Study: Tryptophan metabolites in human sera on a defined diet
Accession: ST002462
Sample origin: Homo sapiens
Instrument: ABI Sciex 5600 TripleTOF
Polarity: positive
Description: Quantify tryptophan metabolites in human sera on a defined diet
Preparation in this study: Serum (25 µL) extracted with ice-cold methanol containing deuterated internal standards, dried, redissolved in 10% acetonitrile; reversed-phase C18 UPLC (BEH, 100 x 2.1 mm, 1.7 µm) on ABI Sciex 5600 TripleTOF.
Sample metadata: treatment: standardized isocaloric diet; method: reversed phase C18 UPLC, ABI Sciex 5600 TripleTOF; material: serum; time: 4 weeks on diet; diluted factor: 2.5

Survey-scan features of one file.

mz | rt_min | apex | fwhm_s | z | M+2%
155.019 | 4.22 | 6.6e1 | 60 | - | -
73.950 | 4.26 | 1.5e2 | 87 | - | -
74.065 | 4.26 | 8.4e1 | 108 | - | -
210.136 | 4.26 | 8.2e1 | 18 | - | -
85.001 | 4.26 | 6.8e1 | 67 | - | -
139.052 | 4.26 | 6.6e1 | 46 | - | -
139.977 | 4.26 | 4.4e1 | 18 | - | -
153.106 | 4.30 | 8.0e2 | 9 | - | -
305.194 | 4.30 | 6.8e2 | 11 | - | -
195.934 | 4.30 | 6.7e2 | 120 | - | -
283.208 | 4.30 | 4.4e2 | 9 | - | -
117.969 | 4.30 | 3.1e2 | 18 | - | -
126.972 | 4.30 | 2.9e2 | 18 | - | -
275.921 | 4.30 | 2.8e2 | 85 | - | -
327.118 | 4.30 | 1.6e2 | 28 | - | -
184.904 | 4.30 | 1.6e2 | 34 | - | -
167.125 | 4.30 | 1.5e2 | 11 | - | -
111.091 | 4.30 | 1.4e2 | 11 | - | -
159.130 | 4.30 | 1.3e2 | 14 | - | -
113.070 | 4.30 | 1.2e2 | 48 | - | -
102.064 | 4.30 | 1.2e2 | 14 | - | -
151.937 | 4.30 | 1.2e2 | 14 | - | -
225.985 | 4.30 | 1.2e2 | 25 | - | -
190.126 | 4.30 | 1.1e2 | 23 | - | -
185.143 | 4.30 | 9.5e1 | 25 | - | -
134.081 | 4.30 | 9.1e1 | 28 | - | -
221.181 | 4.30 | 9.1e1 | 34 | - | -
200.093 | 4.30 | 8.7e1 | 48 | - | -
118.132 | 4.30 | 7.6e1 | 41 | - | -
100.120 | 4.30 | 6.6e1 | 14 | - | -
175.059 | 4.30 | 6.4e1 | 21 | - | -
173.098 | 4.33 | 8.1e2 | 9 | - | -
156.118 | 4.33 | 6.9e2 | 16 | - | -
139.088 | 4.33 | 3.9e2 | 18 | - | -
128.119 | 4.33 | 2.3e2 | 28 | - | -
87.050 | 4.33 | 2.3e2 | 23 | - | -
174.072 | 4.33 | 1.5e2 | 7 | - | -
91.513 | 4.33 | 9.7e1 | 18 | - | -
101.068 | 4.33 | 7.9e1 | 46 | - | -
56.968 | 4.37 | 1.8e2 | 64 | - | -
